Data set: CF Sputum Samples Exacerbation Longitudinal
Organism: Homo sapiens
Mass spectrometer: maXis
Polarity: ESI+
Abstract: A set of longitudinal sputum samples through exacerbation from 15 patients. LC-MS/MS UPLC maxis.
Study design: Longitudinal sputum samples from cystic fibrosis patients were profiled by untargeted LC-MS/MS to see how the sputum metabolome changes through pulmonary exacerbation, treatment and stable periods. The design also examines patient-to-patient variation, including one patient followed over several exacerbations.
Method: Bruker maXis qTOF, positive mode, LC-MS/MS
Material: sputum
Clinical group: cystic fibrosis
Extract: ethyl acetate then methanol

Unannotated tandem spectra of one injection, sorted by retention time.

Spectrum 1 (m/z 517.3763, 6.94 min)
strong (>30%): 517.3758
medium (5-30%): 130.0531 229.1332 256.9971 279.0471 322.2185 339.2130 349.1930 354.1343 359.3290 372.2241 381.9240 386.3199 390.3751 396.1966 396.8386 399.8056 402.8437 403.8549 411.3725 415.1925 423.8047 434.8517 441.0407 453.2954 457.1765 457.9598 472.7970 473.2991 473.7885 474.8244 478.3436 479.1317 498.8066 507.8749 515.3880

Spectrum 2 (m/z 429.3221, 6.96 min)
strong (>30%): 429.3258
medium (5-30%): 133.0800 162.9214 162.9519 163.0168 176.9409 180.0144 184.0744 189.0132 240.9215 257.1343 268.0243 276.8870 278.8609 288.8966 295.2027 296.2048 301.1711 311.2957 312.9036 313.2084 316.8538 318.8807 321.2122 324.8496 331.2163 334.8572 339.2094 340.2347 346.3057 356.8735 369.8703 370.8891 380.2689 386.3394 388.8941

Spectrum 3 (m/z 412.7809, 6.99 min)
strong (>30%): 321.2108 337.2120 338.2140 339.2224 352.8748 370.8835 388.8927
medium (5-30%): 104.1096 163.0137 198.9579 233.0875 274.8926 276.8870 279.9054 296.8834 298.2807 309.0276 311.2742 312.2089 318.8443 320.2032 321.8828 322.2150 323.2314 334.8615 340.8902 341.2393 354.8687 355.2325 363.2670 364.8619 366.8680 368.9026 372.6504 376.8691 383.9803

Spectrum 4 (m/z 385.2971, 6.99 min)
strong (>30%): 253.1385 385.2963
medium (5-30%): 137.1491 140.9579 141.0406 154.9460 159.0430 163.0485 173.0655 190.9526 201.0914 222.9070 227.8276 261.9822 268.8917 280.9352 282.9202 292.8474 295.2031 312.2441 312.9196 313.2068 314.8660 318.1694 327.8949 331.0992 331.2006 331.9073 333.3664 354.8987 355.2587 356.8322 364.9151 382.3325 382.9826 383.3410

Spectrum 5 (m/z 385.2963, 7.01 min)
strong (>30%): 341.8904 385.2961
medium (5-30%): 112.0849 125.0055 126.9063 145.1400 162.9443 181.0198 188.9229 206.9300 242.9336 251.9146 255.9199 260.9106 266.9437 270.9287 272.8615 276.3309 284.9524 286.1833 291.8912 292.7555 295.2001 297.1921 297.9027 299.1991 300.9021 313.2155 321.2119 331.2236 335.1930 336.8785 364.9265 383.3176

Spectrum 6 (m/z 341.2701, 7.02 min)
strong (>30%): 97.0275 134.9439 135.1173 171.1074 180.9180 184.0744 192.9599 200.9165 210.8967 213.9191 216.9248 217.9166 221.1573 230.9201 233.8934 234.9111 240.2270 242.9208 248.1352 252.9485 258.9534 260.9171 264.9020 265.1259 266.9502 267.9233 271.1711 282.9001 290.8517 292.8985 294.2010 313.9273 314.8483 315.9086 331.2224 341.2688

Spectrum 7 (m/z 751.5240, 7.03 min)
strong (>30%): 751.5237
medium (5-30%): 129.0542 130.0622 145.9996 184.0774 185.0798 186.0725 198.1979 247.2457 303.6876 337.2731 379.1869 469.2725 476.8083 505.7960 508.8576 518.8547 528.7477 533.2879 572.3729 579.7768 583.2802 583.9533 589.5551 607.6021 608.8362 611.5499 612.5347 628.7321 629.1962 643.2416 644.0141 655.7336 656.7125 691.2384 709.5247

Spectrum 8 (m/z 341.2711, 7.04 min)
strong (>30%): 109.1067 136.9348 188.9147 198.9130 206.9043 208.9015 213.9220 215.8884 222.9337 222.9842 226.9153 234.9080 234.9324 236.9286 244.9229 249.9065 258.9566 261.8759 272.1618 274.0167 275.9010 290.8992 296.2048 297.9439 299.9018 314.9296 318.2369 318.9260 324.2293 325.8404 335.9076
medium (5-30%): 134.9393 230.8778 232.9599 262.8914 321.2119

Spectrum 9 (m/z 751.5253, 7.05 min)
strong (>30%): 751.5280
medium (5-30%): 184.0775 264.2776 343.2275 453.3166 534.4007 558.7801 574.8134 575.7250 585.7582 588.8256 589.5551 593.7908 595.7420 598.2803 605.5016 605.7563 606.5452 607.7907 608.5564 610.7922 644.0192 646.8202 667.5331 672.5198 692.7043 707.0830 707.4958 708.6927 709.5035 711.9866 712.5230 730.3768 736.6075 748.5386 749.6389

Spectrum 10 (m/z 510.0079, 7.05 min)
strong (>30%): 104.1081 135.0572 209.1230 288.9273 306.8797 309.8783 326.0164 337.2220 339.1690 354.0968 370.8803 382.2897 385.1902 397.8740 400.9525 403.1433 404.8874 408.8375 424.8460 425.8288 437.4037 440.7899 443.8328 445.7972 450.7947 453.2743 455.3018 469.3113 487.7828 490.7234 492.3824 500.8222 507.2292 507.5072 508.3298 508.3818

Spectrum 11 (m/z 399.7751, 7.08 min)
strong (>30%): 321.2170 339.2274
medium (5-30%): 194.9333 198.9720 199.0730 214.9186 224.1060 224.9142 245.0581 264.8959 264.9574 282.9168 291.8674 295.1993 295.2636 301.1093 310.9178 312.8809 313.2113 314.9190 317.0593 317.2046 322.2033 331.2205 332.2191 332.9015 337.1781 339.3926 340.2365 341.8793 352.8359 355.2212 358.2328 360.3748 386.4372 392.9036

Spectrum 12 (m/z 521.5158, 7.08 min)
strong (>30%): 339.2958 339.8878 354.8650 367.3713 386.8677 409.4735 424.4687 425.9953 432.8951 442.4915 450.0682 451.2639 451.4973 456.8532 463.1705 466.8699 472.8446 481.2906 481.5045 488.5128 498.5002 498.9978 500.7954 507.9870 519.3853
medium (5-30%): 184.0684 221.2254 258.1150 370.8431 388.8941 395.4836 413.3123 432.8330 456.2281 461.9463 519.2991

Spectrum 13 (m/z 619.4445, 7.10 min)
strong (>30%): 619.4442
medium (5-30%): 403.1673 426.3136 465.8083 489.1024 540.0010
weak (<5%): 129.1039 191.1920 271.2957 276.1225 288.9236 324.1541 387.0713 391.1620 404.8554 415.9870 422.8506 433.3797 438.2407 438.8408 465.9931 485.1535 488.8031 500.7776 501.2053 502.7838 512.8114 516.9027 522.7971 532.7963 540.8148 540.8517 545.8387 558.7754 559.0248 579.1301

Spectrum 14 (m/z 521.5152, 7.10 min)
strong (>30%): 122.0570 306.8937 320.2139 335.1675 339.0151 341.1732 342.2437 348.3865 361.0438 363.9995 364.2691 386.4756 395.4839 395.8481 397.7589 406.8520 424.4859 434.1051 435.8733 439.0618 442.4924 448.7561 451.5077 456.8119 459.7930 461.2408 463.3333 472.8792 480.9893 498.5092 498.9993 502.7927 505.7244 507.5040 508.5030 519.3580

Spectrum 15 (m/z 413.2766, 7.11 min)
strong (>30%): 136.9308 163.0154 206.0463 211.1049 310.1587 310.9232 313.2042 314.8589 330.8784 331.2188 334.8633 336.8726 337.2093 339.2249 347.9074 350.8690 352.8737 357.2308 364.2045 381.2942
medium (5-30%): 157.0215 171.0059 256.8600 262.9205 271.9287 300.8572 316.8618 319.2246 321.2115 323.2364 340.2252 341.2283 343.0284 371.8848 374.8897 386.9029

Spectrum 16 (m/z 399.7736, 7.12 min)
strong (>30%): 181.0278 313.2069 321.2118 339.2237 357.2324
medium (5-30%): 210.9661 237.1431 272.1487 281.1588 283.2751 283.9220 284.8583 291.8878 293.9553 295.1984 297.2004 298.9135 299.9087 304.9026 307.8672 308.9261 314.3894 315.2758 324.2329 331.2730 332.2179 333.2102 340.2338 342.8715 354.8669 358.2358 359.8763 368.8796 378.1761 382.7723 387.4002

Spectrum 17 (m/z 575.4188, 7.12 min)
strong (>30%): 575.4190
medium (5-30%): 322.2471 392.8603
weak (<5%): 134.9254 302.8939 330.8856 340.3503 354.8125 370.8853 405.0556 408.9019 410.8722 422.8547 424.8378 436.8253 443.8328 454.8306 462.8065 469.8417 485.0132 499.1890 501.7490 504.8118 515.7812 522.9700 546.7178 558.5449 566.8821 573.0731 573.3971

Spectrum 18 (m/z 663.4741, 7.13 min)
strong (>30%): 105.1090 123.1169 282.9268 307.8846 329.2549 338.8979 360.8850 433.8232 474.7637 486.6714 510.7494 521.7555 521.7964 524.7875 528.8300 551.2503 557.7644 576.7331 588.7339 620.6937 661.3719 663.4681
medium (5-30%): 365.9156 497.1767 536.8187 538.8033 562.2621 581.7432 592.3901 597.0883 616.3282 660.7221

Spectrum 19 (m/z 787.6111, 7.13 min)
strong (>30%): 184.0764
medium (5-30%): 124.9989 185.0811 239.1640 522.3603 547.8306 605.5657 673.7538 674.7460 722.7807 787.6083
weak (<5%): 195.0139 266.2483 342.3137 475.3840 524.3089 524.8148 576.7379 577.2350 600.5069 606.5682 607.5847 624.8308 649.5512 672.1585 697.5211 724.4855 725.5173 758.5579 767.1548 782.5828 783.5746 783.6192 784.5553 785.5787 785.6985

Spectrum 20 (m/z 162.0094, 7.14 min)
strong (>30%): 97.9688 97.9964 101.9521 106.9639 116.9296 118.0708 120.0796 134.0965 135.1044 140.9650 146.0836 146.0912 146.0986 148.1089 156.9591
medium (5-30%): 94.0069 98.1087 145.0106 154.9856

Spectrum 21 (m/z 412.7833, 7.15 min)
strong (>30%): 302.1504 319.2023 334.8652 337.2067 339.2256 364.8809 368.8828 370.8844 381.2747
medium (5-30%): 109.1026 198.9748 209.0511 238.2262 240.0389 250.9458 279.2233 292.9087 295.2123 311.9136 314.2024 317.2010 320.2104 322.1471 327.3905 335.1712 339.3156 341.2500 352.8730 355.2212 355.8704 356.2234 362.2322 371.8940 372.2202 374.8956 387.9135

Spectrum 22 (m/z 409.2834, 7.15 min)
strong (>30%): 124.9989 125.1324 136.9371 163.0173 181.0267 221.1041 242.9215 251.1255 254.8862 276.8936 278.8410 281.8533 293.8837 294.9149 295.2026 313.2081 317.1975 318.8574 323.2410 327.8949 331.1064 331.2208 339.2180 339.9391 347.3434 349.2033 351.0214 351.8833 352.0289 354.8762 367.1883 369.3652 370.1995 370.8853 375.8653 386.8873

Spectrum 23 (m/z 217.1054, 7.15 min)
strong (>30%): 118.0665 121.1003 134.9427 135.9282 138.1204 140.8894 153.9542 156.9624 162.9570 165.0392 165.9430 173.9306 174.9768 182.9259 191.9219 200.2091
medium (5-30%): 132.9584 136.9208

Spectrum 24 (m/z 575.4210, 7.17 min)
strong (>30%): 575.4206
medium (5-30%): 104.1116 250.1362 307.1203 321.2297 322.2757 337.1160 342.9068 386.0852 390.8589 394.8192 397.9494 418.0353 419.2651 444.8019 453.8168 456.8022 481.1858 490.8028 493.1423 507.5072 513.8079 518.2972 537.4507 538.8311 542.3987
weak (<5%): 83.0774 369.9698 392.8681 394.8627 416.8318 464.7823 482.7936 494.8630 505.9124 506.8260

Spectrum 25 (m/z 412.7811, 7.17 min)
strong (>30%): 95.0887 162.9443 163.0155 218.9196 241.9730 259.9921 269.1659 270.9189 292.9132 301.1428 309.9309 310.9197 313.2127 314.8695 317.1089 319.2035 321.2177 322.9048 326.3687 328.8722 331.2089 337.2061 338.8539 339.2310 352.8771 354.9038 358.2339 360.2766 368.9189 370.8837 372.1530 372.8925 377.2903 388.9024 393.2232 403.3072

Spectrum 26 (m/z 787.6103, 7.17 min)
strong (>30%): 184.0757
medium (5-30%): 156.0156 185.0820 186.0872 603.5199 605.5533 606.5729 664.2310 682.7255
weak (<5%): 319.1962 337.2878 395.2899 450.0218 468.2771 502.3502 524.3590 586.7171 600.5168 601.5072 604.5519 606.7265 628.7570 638.7119 680.7561 681.7353 690.7048 697.4580 726.5094 727.5773 731.5121 734.4324 740.7346 782.5944 783.5969 784.5673 787.6010

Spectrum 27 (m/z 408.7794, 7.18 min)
strong (>30%): 152.9508 154.9856 179.9690 184.0825 253.9085 265.1551 295.1961 296.2117 297.2298 300.2052 300.9159 313.2077 314.2138 315.2192 319.0149 319.2069 321.2154 330.9276 331.2064 331.2290 337.8881 339.2130 340.2291 346.8874 352.8727 356.2094 357.7275 365.9727 368.8720 369.2122 369.3193 369.8512 372.8502 384.3509 391.7683 406.7998

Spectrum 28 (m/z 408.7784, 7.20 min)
strong (>30%): 124.9989 184.0786 184.0854 185.0748 234.9172 238.9117 240.0358 264.2679 280.0553 287.2212 295.2016 295.3149 296.2117 300.8883 302.8870 310.9092 313.2071 315.8945 321.2105 331.2151 337.1781 338.3851 339.2193 340.2254 341.2430 343.2607 358.2396 359.0311 368.8873 370.8857 372.9002 388.8962 407.2254
medium (5-30%): 242.9212 320.8731 336.1994

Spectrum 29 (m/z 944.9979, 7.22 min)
strong (>30%): 176.0683 445.2259 492.3913 658.7643 740.5829 766.5817 770.7144 818.2274 822.1659 837.9796 847.7731 868.6742 880.5573 896.5330 920.0383 945.0104
medium (5-30%): 551.4279 643.0397 657.2634 720.2361 796.6760 808.5670 831.6028 834.7278 859.6354 871.5801

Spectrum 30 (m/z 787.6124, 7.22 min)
strong (>30%): 184.0758
medium (5-30%): 185.0784 341.3239 350.9059 605.5504 688.7344 783.5802
weak (<5%): 104.1136 124.9989 146.9855 147.9903 149.1353 353.2846 470.2516 504.3647 505.3619 524.3855 558.3286 576.0116 576.1693 586.7750 604.5347 606.5516 634.7697 670.7867 679.6713 680.7769 681.0521 724.5015 735.6194 740.5450 747.4990 761.5921 782.5388 784.5800

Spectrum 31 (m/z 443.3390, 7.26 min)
strong (>30%): 319.1927 338.2058 339.2229 443.3433
medium (5-30%): 111.0842 111.1199 124.9966 158.9325 228.9886 251.0845 264.9477 281.1822 282.1307 295.1943 299.1922 300.8814 309.2061 310.9162 326.9046 332.2228 336.8602 337.2051 341.2210 341.2467 354.8612 357.2421 368.8643 369.2161 374.3813 380.8746 384.1480 396.8465 401.0641 417.2219 419.1754 419.2773

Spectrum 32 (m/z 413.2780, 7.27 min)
strong (>30%): 123.1191 136.9324 141.1518 142.1584 184.0744 240.0876 243.9677 250.9332 258.2909 281.0765 286.1799 295.1969 301.1419 302.8904 313.2005 319.1948 320.3900 321.2122 325.2227 327.8841 334.8943 337.2047 339.2280 340.2234 341.2246 343.2017 347.2618 352.8812 355.2165 355.2587 361.3729 368.1232 370.8852 371.1627 381.2709 388.9038

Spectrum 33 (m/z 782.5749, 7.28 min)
strong (>30%): 184.0763 723.5024 782.5708
medium (5-30%): 164.0079 183.8233 185.0775 206.0520 214.0850 362.9409 380.1719 389.3085 393.2824 421.3255 436.1517 441.2957 446.3394 466.8742 480.3916 504.3751 514.8189 534.7458 557.1630 577.5172 596.4855 598.8159 599.5065 610.7923 617.2822 642.1972 646.2281 646.7392 662.4318 724.5035 726.5289 747.0256 756.5586

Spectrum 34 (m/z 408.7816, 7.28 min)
strong (>30%): 104.1096 150.9123 162.9469 184.0688 184.0835 220.1522 235.1064 236.1297 259.1488 282.9202 288.9169 292.9094 295.1945 296.2032 303.1572 303.1815 311.1759 313.2051 314.8837 315.2228 331.2126 335.3825 337.1927 339.2227 340.2197 341.2430 350.8792 352.8808 354.0669 355.7691 356.2047 357.2271 357.8668 359.2555 370.8808 388.8880

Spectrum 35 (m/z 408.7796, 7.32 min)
strong (>30%): 104.1116 121.0981 139.0106 162.9443 181.0305 184.0744 211.0991 214.9332 226.1515 247.2425 269.7441 274.8838 295.2026 313.2094 318.8834 319.1962 321.2137 325.1438 326.8542 327.8877 327.9237 331.2135 331.8674 333.2138 335.2149 336.2980 338.3925 338.8795 338.9125 344.3677 348.8770 352.8835 356.2572 364.2691 378.2768 379.7646

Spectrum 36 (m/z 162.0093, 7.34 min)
strong (>30%): 106.9616 116.9303 122.9491 128.9615 131.0605 131.0765 133.0732 134.0972 138.9637 142.9854 146.0766 146.1031 149.1218 152.9557
medium (5-30%): 120.9514 122.0944 135.1011 140.9627

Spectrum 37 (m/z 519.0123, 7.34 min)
strong (>30%): 200.9560 246.9453 269.1333 280.9252 366.8833 377.1241 377.9014 382.9359 391.7683 393.1838 395.4859 396.9417 402.8636 408.8294 418.9106 424.4802 429.8653 435.3209 442.4949 443.7784 447.3407 448.2756 449.2327 452.8253 457.9534 462.1602 472.8317 475.8398 476.9040 480.2607 480.4975 488.3412 489.4897 496.2674 498.5089 507.5012

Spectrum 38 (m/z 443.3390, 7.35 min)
strong (>30%): 443.3407
medium (5-30%): 138.0690 168.9380 205.0933 240.1160 258.8925 280.9186 294.2079 295.1992 318.2085 318.8568 322.0399 323.2088 324.3082 328.3924 331.2166 337.2053 339.2257 340.2291 341.2320 381.8579 387.8509
weak (<5%): 175.1506 181.0841 264.2776 316.2165 319.1962 321.2119 322.2042 338.8795 343.0432 349.2079 355.2662 382.8463 397.8502 408.8938

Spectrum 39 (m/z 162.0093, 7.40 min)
strong (>30%): 97.9924 100.9579 101.9481 104.9438 110.9815 116.9318 118.9266 125.9374 134.0991 134.9416 135.1081 135.9468 143.9986 145.0787 146.0867 148.1186
medium (5-30%): 107.0852 119.0742 133.9816

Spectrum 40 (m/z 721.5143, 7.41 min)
strong (>30%): 184.0756 721.5153
medium (5-30%): 107.9664 164.0029 185.0775 303.9651 331.1644 388.2664 399.7619 483.3973 502.8150 524.8011 542.7928 567.7922 574.8467 584.7638 588.8063 591.7074 592.8116 596.2084 596.8112 598.7964 599.5272 616.7681 624.7860 658.0596 680.6938 697.4580 700.0200 718.5583 718.5739 719.5953
weak (<5%): 531.7494 615.3207 711.1850
